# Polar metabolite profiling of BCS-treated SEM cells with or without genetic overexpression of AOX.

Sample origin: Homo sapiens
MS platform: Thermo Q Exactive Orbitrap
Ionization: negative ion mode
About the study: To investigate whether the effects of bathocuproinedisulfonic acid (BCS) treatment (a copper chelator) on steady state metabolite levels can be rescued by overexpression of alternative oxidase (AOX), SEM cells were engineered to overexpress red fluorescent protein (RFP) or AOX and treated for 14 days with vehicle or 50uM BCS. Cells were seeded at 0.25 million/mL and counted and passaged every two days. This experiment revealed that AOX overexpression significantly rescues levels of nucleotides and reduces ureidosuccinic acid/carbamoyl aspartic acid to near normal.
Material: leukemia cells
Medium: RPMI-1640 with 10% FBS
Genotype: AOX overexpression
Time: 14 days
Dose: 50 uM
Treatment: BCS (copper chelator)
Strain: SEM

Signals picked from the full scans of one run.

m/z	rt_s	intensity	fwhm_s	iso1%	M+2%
154.994	742	2.9e5	14	-	-
214.985	742	2.7e5	18	-	-
129.056	742	2.6e5	338	-	-
460.900	742	1.7e5	15	-	-
235.942	742	1.3e5	12	-	-
126.986	742	1.3e5	14	-	-
409.043	742	1.2e5	14	-	-
234.158	742	8.8e4	6	-	-
228.014	742	8.7e4	5	-	-
617.946	742	6.9e4	9	-	-
328.925	742	6.2e4	5	-	-
641.939	742	5.4e4	5	-	-
481.977	743	7.1e5	15	-	-
143.108	744	1.1e6	23	10	-
115.076	744	8.6e5	29	-	-
226.018	744	6.2e5	20	-	-
135.986	744	6.2e5	15	-	-
168.984	744	6.0e5	15	-	-
212.002	744	5.9e5	31	-	-
219.968	744	5.8e5	24	1	-
154.996	744	5.3e5	14	-	-
138.986	744	5.2e5	17	-	-
154.003	744	4.3e5	15	-	-
198.004	744	3.3e5	8	-	-
139.994	744	3.2e5	17	-	-
145.051	744	2.9e5	35	-	-
167.989	744	2.7e5	15	-	-
154.048	744	2.6e5	8	-	-
198.008	744	2.4e5	6	-	-
125.007	744	1.7e5	15	-	-
275.964	744	1.7e5	3	-	-
96.004	744	1.6e5	15	-	-
185.118	744	1.2e5	331	-	-
185.112	744	1.1e5	334	-	-
177.029	744	1.1e5	56	-	-
220.147	744	1.0e5	5	-	-
317.946	744	8.8e4	12	-	-
317.936	744	6.9e4	5	-	-
640.943	744	6.5e4	8	-	-
121.029	745	8.0e5	79	-	-
153.990	745	5.3e5	11	-	-
101.061	745	3.8e5	353	-	-
440.945	745	1.4e5	18	10	-
96.977	745	1.3e5	18	-	-
118.041	745	1.3e5	292	-	-
137.036	745	1.0e5	320	-	-
381.049	745	1.0e5	14	-	-
93.019	745	8.3e4	146	-	-
229.976	745	7.2e4	5	-	-
431.031	745	7.2e4	5	-	-
228.205	745	7.0e4	5	-	-
492.871	745	6.7e4	6	-	-
313.078	745	6.6e4	5	-	-
372.067	745	6.0e4	5	-	-
336.327	745	5.5e4	5	-	-
85.029	747	3.6e5	21	-	-
156.001	747	2.4e5	18	-	-
153.947	747	1.8e5	8	-	-
197.957	747	1.8e5	6	-	-
205.160	747	1.5e5	329	-	-
127.076	747	1.3e5	227	-	-
241.217	747	1.3e5	194	-	-
96.960	747	9.0e4	23	-	-
227.021	747	8.2e4	12	-	-
225.150	747	7.4e4	5	-	-
393.048	747	7.1e4	3	-	-
434.935	747	6.8e4	15	-	-
253.217	747	6.1e4	5	-	-
257.239	747	5.9e4	5	-	-
297.243	747	5.7e4	5	-	-
228.014	747	5.6e4	5	-	-
380.051	747	5.6e4	5	-	-
364.991	748	1.4e5	16	-	-
304.079	748	2.3e5	9	-	-
198.015	748	1.8e5	6	-	-
503.946	748	1.6e5	20	-	-
187.098	748	1.2e5	320	-	-
157.051	748	1.0e5	319	-	-
259.961	748	9.8e4	17	-	-
286.068	748	8.1e4	6	-	-
257.981	748	8.1e4	3	-	-
290.967	748	6.0e4	5	-	-
239.129	748	5.2e4	5	-	-
130.023	750	1.7e5	12	-	-
98.967	750	9.6e4	323	-	-
116.035	750	9.2e4	325	-	-
236.998	750	8.5e4	11	-	-
161.046	750	8.3e4	323	-	-
354.961	750	8.3e4	8	-	-
131.071	750	7.5e4	322	-	-
402.011	750	6.5e4	16	-	-
223.134	750	6.0e4	6	-	-
285.207	750	5.8e4	3	-	-
352.887	750	5.1e4	9	-	-
288.917	751	1.1e5	13	-	-
319.031	751	1.9e5	12	-	-
71.014	751	1.6e5	339	-	-
113.024	751	1.4e5	94	-	-
158.127	751	1.2e5	326	-	-
349.041	751	1.0e5	9	-	-
143.035	751	1.0e5	85	-	-
199.098	751	8.2e4	314	-	-
183.103	751	8.0e4	319	-	-
161.036	751	7.9e4	85	-	-
166.040	751	7.7e4	272	-	-
201.982	751	7.2e4	214	-	-
187.061	751	7.2e4	250	-	-
276.983	751	7.0e4	8	-	-
166.015	751	7.0e4	266	-	-
359.026	751	6.1e4	13	-	-
96.009	751	5.3e4	271	-	-
233.030	751	4.9e4	11	-	-
253.944	751	4.9e4	8	-	-
192.023	753	1.2e5	22	-	-
179.056	753	7.9e4	88	-	-
88.988	753	7.8e4	37	-	-
99.045	753	7.2e4	317	-	-
111.020	753	6.8e4	319	-	-
125.061	753	6.3e4	5	-	-
84.009	753	5.0e4	9	-	-
351.057	754	9.9e4	13	18	-
461.057	754	8.9e4	9	16	-
155.108	754	7.7e4	291	-	-
159.103	754	7.4e4	314	-	-
173.118	754	5.6e4	316	-	-
178.992	754	4.9e4	191	-	-
76.970	756	2.3e5	333	-	-
339.057	756	7.9e4	13	-	-
112.999	756	6.1e4	317	-	-
139.076	756	5.1e4	22	-	-
124.040	756	4.9e4	313	-	-
119.035	757	4.9e4	313	-	-
112.988	759	2.5e5	9	-	-
169.087	759	1.0e5	322	-	-
213.150	759	6.0e4	230	-	-
78.959	759	5.0e4	57	-	-
367.052	762	7.6e4	64	23	-
422.088	762	7.6e4	9	-	-
115.076	764	7.5e5	19	-	-
173.082	764	8.6e4	323	-	-
170.028	764	5.3e4	311	-	-
129.019	765	9.1e5	29	-	-
116.983	765	8.4e5	19	-	-
392.047	765	2.3e5	17	-	-
169.016	767	5.0e4	313	-	-
172.025	770	4.2e5	20	-	-
97.029	770	6.7e4	31	-	-
337.041	771	7.4e4	12	-	-
125.024	771	2.6e5	22	-	-
199.008	771	6.6e4	73	-	-
163.113	773	6.1e4	317	-	-
211.134	773	5.2e4	317	-	-
112.988	774	2.4e5	11	-	-
419.871	774	5.6e4	19	-	-
173.046	774	5.0e4	96	-	-
421.872	776	7.0e4	22	-	-
499.849	776	5.8e4	19	24	-
388.945	776	5.0e4	42	-	-
415.873	776	4.9e4	19	-	-
153.092	778	5.1e4	319	-	-
579.028	779	1.0e5	12	17	-
521.983	779	5.2e5	19	-	-
318.848	779	1.2e5	35	-	-
149.010	779	7.1e4	320	-	-
314.847	779	5.3e4	35	-	-
241.870	779	5.0e4	22	-	-
543.952	780	2.8e5	20	31	18
349.042	781	3.2e5	16	14	-
158.893	781	1.5e5	23	-	-
161.894	781	1.5e5	28	-	-
234.872	782	5.8e5	28	-	-
242.873	782	3.9e5	28	-	-
312.849	782	6.8e4	34	-	-
320.851	782	5.2e4	31	-	-
239.871	783	3.8e5	28	-	-
315.849	783	8.5e4	28	-	-
271.473	783	7.7e4	22	-	-
189.004	784	1.0e6	12	6	-
240.871	784	1.0e6	28	-	-
238.870	784	7.2e5	28	-	-
237.871	784	6.5e5	29	-	-
236.870	784	4.0e5	28	-	-
162.893	784	3.4e5	29	-	-
160.893	784	2.4e5	37	-	-
156.895	784	2.1e5	31	-	-
164.895	784	1.3e5	34	-	-
98.025	784	1.1e5	325	-	-
522.986	784	7.5e4	15	-	-
133.087	784	6.9e4	323	-	-
418.873	784	5.6e4	17	-	-
159.894	785	2.3e5	33	-	-
316.848	785	1.1e5	28	-	-
317.849	785	5.0e4	34	-	-
199.134	788	7.2e4	317	-	-
347.026	790	2.6e5	14	-	-
187.966	790	5.8e4	12	-	-
215.997	798	7.1e4	19	-	-
99.009	804	4.7e5	210	4	-
112.988	804	2.5e5	25	-	-
258.921	807	1.1e5	261	-	-
231.948	812	9.8e4	15	-	-
129.019	813	7.3e5	23	-	-
153.112	815	1.1e5	23	-	-
209.009	818	9.1e4	12	-	-
137.024	818	8.0e4	316	-	-
146.046	818	5.4e4	20	-	-
441.943	819	1.0e5	11	-	-
502.013	819	8.5e4	9	-	-
342.045	819	6.8e5	11	13	-
240.051	819	5.5e5	8	12	-
110.025	819	3.1e5	206	-	-
112.988	819	2.4e5	8	-	-
663.116	819	1.5e5	8	28	-
445.941	819	1.2e5	11	-	-
444.942	819	1.2e5	11	-	-
172.062	819	5.6e4	11	-	-
364.027	821	1.5e5	12	14	-
424.036	821	1.2e5	8	15	-
358.018	821	7.1e4	10	22	-
386.009	821	6.0e4	14	-	-
390.981	821	5.8e4	13	-	-
121.029	821	7.3e5	249	7	-
447.942	821	1.9e5	11	13	39
216.051	821	1.5e5	11	-	-
159.528	821	1.2e5	11	25	-
685.100	821	9.0e4	8	-	-
446.943	821	8.6e4	10	-	-
443.942	821	6.3e4	9	-	-
284.041	821	5.9e4	8	-	-
89.024	823	7.2e5	54	-	-
289.020	823	7.2e4	12	-	-
112.988	824	2.4e5	5	-	-
229.976	824	6.1e4	66	-	-
116.080	827	4.9e4	316	-	-
112.988	829	2.3e5	5	-	-
112.988	833	1.4e5	6	-	-
154.947	841	1.9e5	223	-	-
172.958	843	5.6e5	228	-	-
112.988	843	2.0e5	14	-	-
369.198	844	1.2e5	13	15	-
178.060	844	1.0e5	22	-	-
235.079	844	8.0e4	21	-	-
131.083	846	4.4e5	18	7	-
195.086	846	2.6e5	22	7	-
156.078	846	4.9e4	14	-	-
347.026	847	1.3e5	14	-	-
115.076	847	7.1e5	99	-	-
213.982	847	1.4e5	39	-	-
237.124	847	1.4e5	317	-	-
379.207	847	9.9e4	12	-	-
182.109	847	5.4e4	15	-	-
183.113	849	1.0e6	18	-	-
138.093	850	1.5e5	17	-	-
205.095	850	1.1e5	20	-	-
116.928	861	3.2e5	40	-	-
194.906	863	4.9e5	40	-	-
105.019	863	3.4e5	75	-	-
112.988	863	1.7e5	8	-	-
272.883	863	1.6e5	20	-	-
195.906	863	6.8e4	51	-	-
201.113	864	8.3e4	320	-	-
198.954	864	7.9e4	289	-	-
254.982	871	2.4e5	14	-	-
115.076	878	6.4e5	8	-	-
134.047	880	5.9e4	6	-	-
89.024	883	7.3e5	33	-	-
75.009	889	4.3e5	30	-	-
112.988	892	1.5e5	27	-	-
298.914	894	5.5e4	171	-	-
254.982	899	9.3e4	9	-	-
93.019	900	6.3e4	25	-	-
135.945	905	1.2e5	308	-	-
112.988	907	1.4e5	19	-	-
214.000	907	7.8e4	233	-	-
238.892	911	9.8e4	17	-	-
129.019	913	5.7e5	12	-	-
115.076	914	6.6e5	8	-	-
378.988	914	6.5e4	15	25	-
432.942	916	5.4e4	16	12	-
412.955	917	4.6e5	16	17	3
213.982	917	2.2e5	22	8	-
137.941	919	5.4e4	195	-	-
411.963	920	8.9e5	16	-	-
111.009	924	4.3e5	44	-	-
93.019	925	6.1e4	31	-	-
444.948	930	9.4e4	17	20	13
141.002	933	1.0e5	17	-	-
129.019	938	5.9e5	108	-	-
111.009	939	4.1e5	45	-	-
105.019	939	3.5e5	34	-	-
112.988	939	1.3e5	9	-	-
138.020	944	8.2e5	20	-	-
105.019	947	3.2e5	34	-	-
101.061	947	2.9e5	108	-	-
112.988	947	1.5e5	9	-	-
115.076	949	6.8e5	31	-	-
93.019	949	5.3e4	12	-	-
90.971	952	9.2e4	311	-	-
406.903	953	1.1e5	134	-	-
232.925	956	9.0e4	210	-	-
112.988	959	1.4e5	12	-	-
363.977	961	7.4e4	16	-	-
138.020	966	7.7e5	17	-	-
138.020	974	7.7e5	34	-	-
112.988	974	1.3e5	16	-	-
115.076	983	7.5e5	31	-	-
328.925	989	1.6e5	170	-	-
156.943	989	7.5e4	241	-	-
173.958	997	6.2e4	228	-	-
89.024	1002	7.8e5	73	-	-
112.988	1002	1.4e5	8	-	-
250.948	1003	1.1e5	151	-	-
111.009	1006	4.1e5	58	-	-
105.019	1006	3.6e5	53	-	-
99.009	1006	3.6e5	33	-	-
112.988	1006	1.8e5	6	-	-
75.009	1011	3.5e5	28	-	-
112.988	1019	1.3e5	30	-	-
314.886	1025	7.4e4	122	-	-
335.017	1034	8.2e4	70	-	-
254.919	1036	7.1e4	77	-	-
129.019	1036	4.8e5	36	-	-
180.958	1038	6.6e4	172	-	-
105.019	1039	3.3e5	35	-	-
99.009	1042	3.3e5	45	-	-
154.960	1045	6.7e4	126	-	-
396.961	1047	5.0e4	36	21	-
112.988	1050	1.1e5	9	-	-
172.970	1050	8.2e4	136	-	-
394.965	1051	6.0e5	33	16	-
222.915	1052	6.7e4	57	-	-
244.906	1054	7.4e4	39	-	-
310.878	1055	8.3e4	12	-	-
246.930	1055	6.2e4	50	-	-
350.870	1056	6.8e4	7	-	-
94.993	1058	2.2e5	103	-	-
89.024	1059	7.4e5	34	-	-
112.988	1059	1.1e5	6	-	-
134.986	1063	5.8e4	9	-	-
122.970	1064	1.9e5	6	-	-
135.045	1064	6.3e4	317	-	-
86.025	1064	6.2e4	320	-	-
124.001	1066	1.1e5	7	-	-
115.003	1066	9.0e4	7	-	-
200.957	1066	8.5e4	8	-	-
143.108	1067	1.0e6	126	-	-
99.009	1067	3.1e5	58	-	-
112.987	1067	1.3e5	6	-	-
123.004	1067	8.0e4	7	-	-
103.040	1067	7.1e4	145	-	-
111.045	1067	5.1e4	316	-	-
418.866	1067	4.9e4	3	-	-
79.865	1068	7.9e4	7	-	-
189.008	1068	7.3e4	7	-	-
439.862	1068	5.3e4	9	-	-
103.412	1068	5.1e4	6	-	-
683.778	1070	8.6e4	6	-	-
124.001	1070	2.1e5	7	-	-
248.895	1070	1.6e5	26	-	-
478.857	1070	1.0e5	29	-	-
222.915	1070	8.0e4	12	-	-
352.946	1070	5.6e4	4	-	-
180.926	1071	5.7e5	29	-	-
162.906	1071	1.6e5	6	-	-
84.991	1071	1.4e5	9	-	-
294.771	1071	1.1e5	20	-	-
460.824	1071	9.4e4	10	-	-
350.929	1071	6.7e4	13	-	-
374.889	1071	6.2e4	6	-	-
416.842	1071	6.0e4	9	-	-
246.898	1073	6.5e5	23	-	-
352.863	1073	4.4e5	16	-	-
162.953	1073	3.9e5	12	-	-
101.061	1073	3.3e5	160	-	-
873.383	1073	3.1e5	28	-	-
134.973	1073	2.4e5	16	-	-
176.976	1073	2.1e5	26	-	-
79.865	1073	1.8e5	6	-	-
127.003	1073	1.2e5	10	-	-
158.127	1073	9.9e4	9	-	-
76.199	1073	9.6e4	10	-	-
116.962	1073	8.2e4	6	-	-
72.534	1073	7.9e4	9	-	-
444.894	1073	6.9e4	10	-	-
244.963	1074	1.9e5	18	-	-
288.887	1074	1.9e5	22	-	-
523.866	1074	5.7e4	19	-	-
256.927	1074	1.2e6	25	-	-
482.871	1074	1.1e6	22	-	-
230.936	1074	9.4e5	28	-	-
526.828	1074	6.1e5	18	11	-
732.095	1074	3.1e5	26	-	-
400.841	1074	2.6e5	12	-	-
163.015	1074	2.1e5	18	-	-
229.024	1074	2.0e5	9	-	-
354.860	1074	1.8e5	12	-	-
779.763	1074	1.7e5	22	-	-
237.932	1074	1.7e5	11	-	-
228.837	1074	1.5e5	9	-	-
103.413	1074	1.5e5	7	-	-
